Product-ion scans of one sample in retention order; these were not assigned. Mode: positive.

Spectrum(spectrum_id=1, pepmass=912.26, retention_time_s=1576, masses=[513.01, 544.04, 610.15, 780.19], heights=[7, 23, 14, 100])

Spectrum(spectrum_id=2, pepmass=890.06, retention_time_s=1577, masses=[519.97, 549.43, 618.70, 672.09, 707.98, 739.98, 755.03, 758.09, 822.14, 840.05, 858.28, 872.19], heights=[5, 8, 5, 4, 3, 10, 4, 3, 6, 46, 16, 100])

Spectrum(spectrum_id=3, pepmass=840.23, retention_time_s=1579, masses=[443.61, 464.22, 481.90, 482.93, 557.14, 567.81, 570.90, 589.83, 597.94, 635.41, 659.29, 672.18, 686.86, 690.23, 702.64, 707.79, 724.93, 725.93, 771.52, 807.11, 808.85, 822.08], heights=[15, 14, 40, 44, 20, 16, 100, 24, 19, 12, 28, 64, 9, 15, 23, 35, 13, 9, 26, 27, 18, 41])

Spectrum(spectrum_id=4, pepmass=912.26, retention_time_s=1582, masses=[513.12, 544.08, 610.13, 780.19], heights=[6, 15, 15, 100])

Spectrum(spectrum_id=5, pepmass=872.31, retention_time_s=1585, masses=[353.89, 501.88, 541.35, 599.62, 650.18, 668.44, 672.07, 690.36, 708.05, 718.39, 734.20, 734.84, 736.55, 740.07, 747.96, 796.34, 803.42, 804.22, 813.32, 825.01, 840.13, 842.90], heights=[10, 11, 10, 9, 31, 6, 69, 42, 28, 9, 95, 8, 9, 39, 8, 9, 26, 28, 10, 18, 100, 12])

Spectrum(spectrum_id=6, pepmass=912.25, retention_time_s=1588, masses=[513.14, 544.06, 610.11, 780.20, 866.11], heights=[10, 13, 14, 100, 3])

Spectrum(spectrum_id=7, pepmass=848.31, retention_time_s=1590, masses=[578.99, 597.09, 598.16, 694.22, 695.21, 829.02, 830.16, 831.43, 848.21], heights=[4, 5, 6, 100, 39, 6, 6, 5, 96])

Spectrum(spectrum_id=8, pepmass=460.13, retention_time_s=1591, masses=[400.10, 424.10, 428.09, 460.17], heights=[100, 43, 32, 13])

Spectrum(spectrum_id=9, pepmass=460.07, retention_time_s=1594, masses=[364.26, 400.06, 424.02, 428.11, 460.15], heights=[4, 100, 29, 28, 11])

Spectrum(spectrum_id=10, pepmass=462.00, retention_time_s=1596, masses=[364.10, 399.83, 401.12, 402.14, 424.12, 425.08, 429.43, 430.16, 462.14], heights=[4, 6, 24, 100, 36, 8, 22, 23, 12])

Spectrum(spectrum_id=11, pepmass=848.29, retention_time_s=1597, masses=[578.85, 585.99, 597.07, 605.28, 622.33, 643.44, 694.14, 695.17, 733.31, 752.20, 779.34, 820.13, 829.06, 830.20, 848.27], heights=[5, 3, 6, 3, 3, 6, 81, 54, 3, 3, 4, 5, 8, 3, 100])

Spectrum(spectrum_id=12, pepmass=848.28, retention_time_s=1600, masses=[579.01, 580.04, 584.09, 597.16, 598.01, 607.68, 694.22, 695.24, 733.24, 829.79, 848.28], heights=[5, 3, 5, 6, 3, 3, 100, 46, 6, 6, 89])

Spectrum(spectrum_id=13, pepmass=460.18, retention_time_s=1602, masses=[265.44, 400.02, 424.14, 428.22, 428.85], heights=[4, 100, 67, 51, 3])

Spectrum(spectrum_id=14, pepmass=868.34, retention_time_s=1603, masses=[479.00, 527.31, 538.54, 540.90, 543.95, 595.61, 596.37, 599.13, 624.32, 663.44, 664.42, 718.09, 725.24, 731.13, 732.12, 747.06, 794.18, 795.12, 799.08, 822.08, 851.64, 868.11], heights=[19, 21, 15, 12, 8, 19, 15, 11, 24, 19, 57, 13, 12, 13, 23, 15, 100, 22, 10, 19, 10, 8])

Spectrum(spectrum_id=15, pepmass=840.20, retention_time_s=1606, masses=[283.98, 358.98, 397.00, 443.98, 457.86, 464.11, 467.01, 482.02, 570.94, 578.43, 580.13, 597.89, 610.11, 618.59, 627.66, 635.58, 702.55, 703.76, 725.10, 771.25, 794.00, 822.14], heights=[3, 8, 27, 22, 4, 4, 4, 31, 100, 4, 4, 4, 8, 5, 12, 7, 3, 6, 23, 11, 5, 71])

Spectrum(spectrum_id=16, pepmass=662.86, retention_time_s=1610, masses=[518.91, 545.17, 573.14, 588.82, 619.05], heights=[4, 5, 68, 4, 100])

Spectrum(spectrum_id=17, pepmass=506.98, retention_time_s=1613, masses=[302.46, 366.47, 367.69, 371.03, 381.90, 384.92, 400.95, 406.92, 409.15, 410.57, 411.40, 442.48, 450.43, 468.05], heights=[6, 4, 9, 65, 3, 3, 6, 6, 5, 34, 100, 4, 4, 4])

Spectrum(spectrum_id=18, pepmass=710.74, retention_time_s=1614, masses=[295.01, 410.86, 448.64, 453.62, 504.04, 506.79, 593.82, 630.05, 642.59, 664.41], heights=[6, 10, 6, 4, 21, 100, 11, 10, 25, 21])

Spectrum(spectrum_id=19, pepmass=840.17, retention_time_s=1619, masses=[342.69, 358.92, 396.86, 443.87, 481.89, 513.15, 569.29, 570.96, 598.06, 614.51, 627.87, 660.57, 672.25, 703.28, 711.60, 713.23, 724.85, 761.22, 771.79, 780.37, 822.20, 840.34], heights=[11, 6, 40, 43, 40, 5, 7, 100, 7, 12, 11, 12, 6, 12, 7, 6, 18, 12, 7, 5, 75, 5])

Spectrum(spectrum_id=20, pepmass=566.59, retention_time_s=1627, masses=[317.05, 322.01, 362.64, 430.75, 498.44, 504.24, 520.91, 548.36, 559.51], heights=[16, 18, 100, 92, 21, 9, 17, 76, 3])

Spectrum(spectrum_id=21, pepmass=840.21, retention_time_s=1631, masses=[313.95, 327.99, 397.11, 443.96, 463.93, 481.96, 512.96, 526.94, 566.60, 570.96, 578.29, 579.95, 598.50, 610.00, 706.91, 725.04, 755.14, 771.26, 778.56, 793.13, 822.11, 822.92], heights=[6, 3, 29, 35, 7, 25, 8, 4, 13, 82, 7, 4, 8, 20, 15, 7, 18, 7, 8, 5, 100, 4])

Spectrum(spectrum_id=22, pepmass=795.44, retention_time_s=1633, masses=[311.04, 338.74, 397.12, 495.20, 523.41, 532.30, 547.50, 612.78, 617.23, 638.76, 669.34, 721.03, 736.72, 749.04, 795.29], heights=[1, 2, 2, 17, 1, 2, 1, 3, 1, 7, 3, 1, 1, 2, 100])

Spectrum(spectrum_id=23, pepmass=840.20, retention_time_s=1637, masses=[330.84, 358.62, 396.92, 443.89, 481.74, 488.66, 513.15, 570.97, 580.83, 621.48, 628.24, 666.07, 704.03, 724.19, 724.82, 771.33, 795.06, 822.15], heights=[4, 9, 28, 19, 13, 4, 4, 100, 4, 4, 3, 4, 8, 21, 7, 7, 5, 50])

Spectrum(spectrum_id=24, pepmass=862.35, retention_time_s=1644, masses=[484.76, 576.40, 590.82, 593.05, 594.09, 708.15, 709.17, 724.85, 729.10, 747.19, 748.42, 844.30, 862.30], heights=[1, 1, 1, 36, 13, 32, 12, 2, 2, 3, 1, 1, 100])

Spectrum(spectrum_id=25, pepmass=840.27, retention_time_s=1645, masses=[345.12, 358.99, 396.93, 399.99, 443.92, 481.82, 571.01, 577.14, 598.07, 610.10, 626.89, 628.01, 703.18, 707.25, 725.06, 751.05, 752.30, 754.29, 781.17, 795.23, 822.13, 840.51], heights=[3, 13, 55, 3, 46, 43, 100, 4, 8, 16, 4, 7, 7, 6, 21, 10, 3, 5, 14, 5, 94, 4])

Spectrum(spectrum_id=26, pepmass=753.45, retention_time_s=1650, masses=[422.20, 495.21, 496.25, 498.91, 500.08, 548.53, 563.93, 616.46, 682.31, 684.45, 690.04, 695.30, 725.05, 753.32], heights=[1, 6, 2, 2, 1, 2, 1, 1, 1, 1, 1, 2, 1, 100])

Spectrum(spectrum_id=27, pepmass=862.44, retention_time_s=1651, masses=[358.88, 536.77, 593.09, 594.09, 675.16, 707.47, 708.18, 709.20, 729.06, 747.23, 748.22, 862.29], heights=[1, 2, 36, 22, 1, 2, 28, 16, 2, 7, 5, 100])

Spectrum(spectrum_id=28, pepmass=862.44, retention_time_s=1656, masses=[452.82, 504.10, 593.07, 594.08, 598.44, 631.61, 658.76, 681.15, 708.21, 709.11, 747.03, 748.08, 862.32], heights=[1, 1, 38, 20, 2, 1, 1, 1, 29, 16, 6, 1, 100])

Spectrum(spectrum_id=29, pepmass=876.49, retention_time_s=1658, masses=[339.49, 410.74, 536.55, 553.99, 607.89, 658.64, 671.33, 672.22, 697.41, 707.65, 739.28, 740.38, 748.40, 761.35, 777.16, 806.91, 818.03, 828.63, 858.29], heights=[33, 46, 89, 28, 81, 43, 30, 93, 13, 52, 51, 91, 12, 100, 49, 69, 24, 34, 16])

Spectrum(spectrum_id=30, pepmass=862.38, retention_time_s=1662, masses=[485.40, 536.92, 577.13, 593.01, 594.03, 610.97, 708.17, 709.21, 729.67, 747.28, 748.26, 793.45, 862.26], heights=[1, 1, 2, 34, 16, 1, 32, 15, 1, 4, 3, 1, 100])

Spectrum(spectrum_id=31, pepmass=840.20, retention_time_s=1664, masses=[396.44, 397.16, 400.02, 430.55, 443.94, 464.23, 482.00, 500.79, 570.86, 609.96, 635.29, 659.05, 676.08, 692.10, 703.29, 719.06, 765.07, 771.59, 781.12, 801.29, 822.12, 840.25], heights=[13, 20, 6, 6, 16, 10, 36, 5, 80, 5, 14, 4, 14, 4, 5, 8, 43, 5, 16, 10, 100, 36])

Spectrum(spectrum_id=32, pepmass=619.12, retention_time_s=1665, masses=[559.12, 587.06, 619.09], heights=[100, 10, 28])

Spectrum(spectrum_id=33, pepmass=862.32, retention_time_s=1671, masses=[483.84, 504.23, 537.22, 538.19, 571.14, 593.07, 594.07, 611.28, 708.16, 709.20, 747.23, 748.18, 862.31], heights=[2, 2, 2, 1, 2, 42, 19, 2, 37, 13, 4, 4, 100])

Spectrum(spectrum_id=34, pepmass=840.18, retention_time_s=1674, masses=[358.83, 377.10, 396.85, 399.86, 443.23, 443.87, 482.00, 495.08, 498.60, 499.70, 522.08, 570.96, 597.20, 610.22, 649.52, 655.09, 707.17, 725.22, 776.17, 821.42, 822.10, 840.31], heights=[9, 6, 30, 4, 7, 42, 19, 4, 5, 10, 6, 100, 11, 6, 4, 8, 5, 7, 8, 4, 60, 13])

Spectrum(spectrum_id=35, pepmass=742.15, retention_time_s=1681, masses=[530.14, 537.71, 605.47, 635.63, 649.07, 650.04, 668.20, 694.88, 695.70, 742.15], heights=[5, 9, 9, 5, 100, 86, 10, 45, 39, 5])

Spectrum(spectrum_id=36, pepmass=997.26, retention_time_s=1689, masses=[627.72, 628.40, 638.23, 639.08, 659.10, 922.29, 923.31, 997.18], heights=[8, 20, 12, 33, 19, 5, 100, 15])

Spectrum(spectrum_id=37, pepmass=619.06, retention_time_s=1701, masses=[559.14, 587.19, 619.08], heights=[100, 13, 12])

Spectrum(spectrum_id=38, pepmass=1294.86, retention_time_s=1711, masses=[970.19, 1179.21, 1217.84, 1218.53, 1249.69], heights=[63, 100, 39, 6, 38])

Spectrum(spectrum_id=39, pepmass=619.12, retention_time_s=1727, masses=[559.17, 587.17, 619.19], heights=[100, 14, 15])

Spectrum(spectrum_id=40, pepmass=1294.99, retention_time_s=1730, masses=[658.06, 1218.33, 1219.03, 1234.55, 1250.33, 1250.98, 1257.12, 1262.22, 1263.22, 1295.30], heights=[21, 11, 41, 5, 6, 2, 6, 20, 13, 100])

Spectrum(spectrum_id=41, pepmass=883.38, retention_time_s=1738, masses=[629.25, 657.28, 658.31, 883.41], heights=[2, 11, 2, 100])

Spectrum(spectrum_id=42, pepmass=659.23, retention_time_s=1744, masses=[537.19, 560.32, 569.24, 574.58, 583.14, 587.26, 595.16, 599.20, 600.07, 607.92, 609.02, 614.94, 616.12, 622.57, 627.03, 628.32, 639.90, 640.97, 641.89, 659.09], heights=[1, 3, 1, 2, 7, 2, 2, 5, 3, 1, 1, 8, 1, 3, 21, 5, 2, 5, 3, 100])

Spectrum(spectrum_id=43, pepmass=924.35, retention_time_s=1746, masses=[513.14, 514.11, 544.07, 638.12, 639.01, 719.33, 790.15, 808.20, 809.24, 924.36], heights=[12, 4, 19, 26, 6, 4, 4, 100, 21, 5])

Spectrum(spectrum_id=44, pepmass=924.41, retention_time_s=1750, masses=[367.79, 512.95, 514.00, 544.15, 638.13, 651.54, 660.36, 720.33, 764.53, 770.33, 788.34, 791.27, 808.17, 809.16, 810.21, 855.23, 856.69, 924.28], heights=[4, 10, 3, 14, 10, 9, 6, 5, 5, 9, 8, 7, 100, 20, 5, 3, 3, 6])

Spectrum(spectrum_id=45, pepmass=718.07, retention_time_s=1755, masses=[431.92, 450.30, 541.58, 542.22, 650.74, 671.26, 672.06, 679.74, 684.92, 700.21, 718.30], heights=[7, 15, 6, 100, 3, 5, 7, 14, 5, 32, 10])

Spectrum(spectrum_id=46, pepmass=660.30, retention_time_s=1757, masses=[507.37, 538.30, 540.12, 562.31, 576.71, 584.20, 585.13, 600.15, 600.88, 606.93, 616.56, 617.48, 623.89, 627.84, 629.37, 641.70, 642.42, 651.16, 660.16], heights=[6, 7, 9, 3, 8, 6, 5, 2, 4, 5, 4, 8, 4, 24, 2, 3, 11, 2, 100])

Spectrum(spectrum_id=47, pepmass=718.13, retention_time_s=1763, masses=[274.11, 513.47, 518.95, 524.52, 541.68, 542.30, 669.02, 679.10, 684.74, 686.14, 700.29, 718.28], heights=[13, 7, 7, 24, 26, 100, 6, 13, 5, 6, 28, 16])

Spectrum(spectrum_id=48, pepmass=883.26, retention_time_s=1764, masses=[379.95, 496.88, 536.64, 552.54, 614.21, 626.72, 629.24, 630.16, 657.14, 658.20, 686.42, 730.03, 757.20, 815.08, 817.43, 841.16, 883.32], heights=[1, 1, 1, 1, 3, 1, 1, 7, 12, 2, 1, 1, 2, 1, 3, 1, 100])

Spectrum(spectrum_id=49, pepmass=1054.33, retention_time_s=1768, masses=[627.19, 638.12, 658.13, 921.60, 922.21, 1054.21], heights=[9, 27, 14, 5, 100, 7])

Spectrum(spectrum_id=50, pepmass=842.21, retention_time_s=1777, masses=[266.07, 358.87, 361.13, 396.91, 398.13, 443.88, 444.90, 481.94, 483.03, 484.23, 569.56, 570.87, 571.93, 573.07, 630.95, 638.47, 707.82, 722.86, 726.04, 823.06, 824.20, 842.34], heights=[12, 16, 12, 25, 45, 54, 62, 41, 45, 17, 24, 25, 30, 38, 10, 11, 15, 13, 17, 100, 30, 21])

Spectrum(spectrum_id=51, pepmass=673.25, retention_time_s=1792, masses=[537.30, 560.32, 563.16, 576.87, 583.14, 598.57, 599.21, 600.27, 601.26, 627.18, 628.08, 629.14, 641.09, 645.09, 655.17, 673.16], heights=[1, 1, 1, 1, 2, 1, 2, 1, 2, 18, 3, 3, 1, 1, 3, 100])

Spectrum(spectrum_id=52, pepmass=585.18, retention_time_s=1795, masses=[186.77, 209.03, 220.75, 233.03, 260.95, 277.24, 341.31, 343.21, 345.08, 361.09, 378.62, 395.10, 411.74, 440.03, 446.75, 516.50, 538.41, 540.81, 552.99, 568.85, 573.69, 585.31], heights=[50, 46, 100, 20, 20, 29, 61, 35, 27, 34, 20, 19, 26, 37, 26, 37, 45, 28, 33, 20, 51, 23])

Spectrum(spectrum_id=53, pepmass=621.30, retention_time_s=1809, masses=[561.26, 562.21, 589.26, 590.15, 593.28, 621.21], heights=[15, 4, 2, 1, 1, 100])

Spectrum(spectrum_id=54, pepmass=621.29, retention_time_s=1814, masses=[547.23, 561.23, 562.24, 576.18, 589.14, 590.18, 593.30, 621.21], heights=[1, 17, 5, 1, 2, 1, 1, 100])

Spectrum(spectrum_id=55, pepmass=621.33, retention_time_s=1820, masses=[561.22, 562.26, 575.10, 589.14, 590.23, 621.18], heights=[17, 6, 1, 3, 1, 100])

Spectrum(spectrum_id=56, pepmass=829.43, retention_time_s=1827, masses=[726.44, 741.42, 742.35, 769.17, 770.15, 829.34], heights=[3, 100, 74, 20, 13, 36])

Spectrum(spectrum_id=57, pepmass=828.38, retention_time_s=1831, masses=[725.33, 741.30, 769.28, 828.24], heights=[4, 100, 16, 14])

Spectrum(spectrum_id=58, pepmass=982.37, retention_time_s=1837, masses=[513.18, 544.05, 638.14, 639.18, 790.22, 808.17, 809.19, 982.23], heights=[14, 18, 33, 4, 5, 100, 5, 4])

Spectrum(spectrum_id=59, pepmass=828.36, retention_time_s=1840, masses=[725.35, 741.29, 769.23, 828.27], heights=[6, 100, 14, 20])

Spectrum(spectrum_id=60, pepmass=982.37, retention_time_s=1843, masses=[513.19, 544.07, 545.23, 638.16, 639.13, 808.17, 809.23, 982.27], heights=[17, 21, 4, 30, 8, 100, 14, 14])

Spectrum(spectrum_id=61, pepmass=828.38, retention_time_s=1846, masses=[725.44, 740.42, 741.29, 769.14, 828.30], heights=[4, 3, 100, 17, 12])

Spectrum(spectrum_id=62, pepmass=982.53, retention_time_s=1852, masses=[332.18, 343.00, 426.38, 495.35, 513.18, 544.65, 624.25, 627.22, 637.74, 638.53, 658.31, 659.29, 742.14, 786.39, 789.82, 807.26, 808.14, 809.31, 899.99, 908.41, 909.17, 982.57], heights=[5, 5, 11, 37, 15, 18, 6, 19, 6, 23, 8, 12, 26, 8, 18, 12, 100, 30, 6, 41, 66, 44])

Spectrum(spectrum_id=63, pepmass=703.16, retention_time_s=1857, masses=[614.06, 615.19, 616.14, 627.20, 643.04, 655.02, 657.09, 671.06, 675.09, 703.08], heights=[4, 6, 16, 4, 12, 4, 32, 100, 9, 39])

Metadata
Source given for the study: six distinct collections of cyanobacteria
Mass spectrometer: LCQ Classic
Preparation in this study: Cyanobacterial extracts fractionated into nine fractions by polarity; LC-MS/MS on an LCQ Classic.
Study: Molecular networking as a dereplication strategy-Figure 3
MassIVE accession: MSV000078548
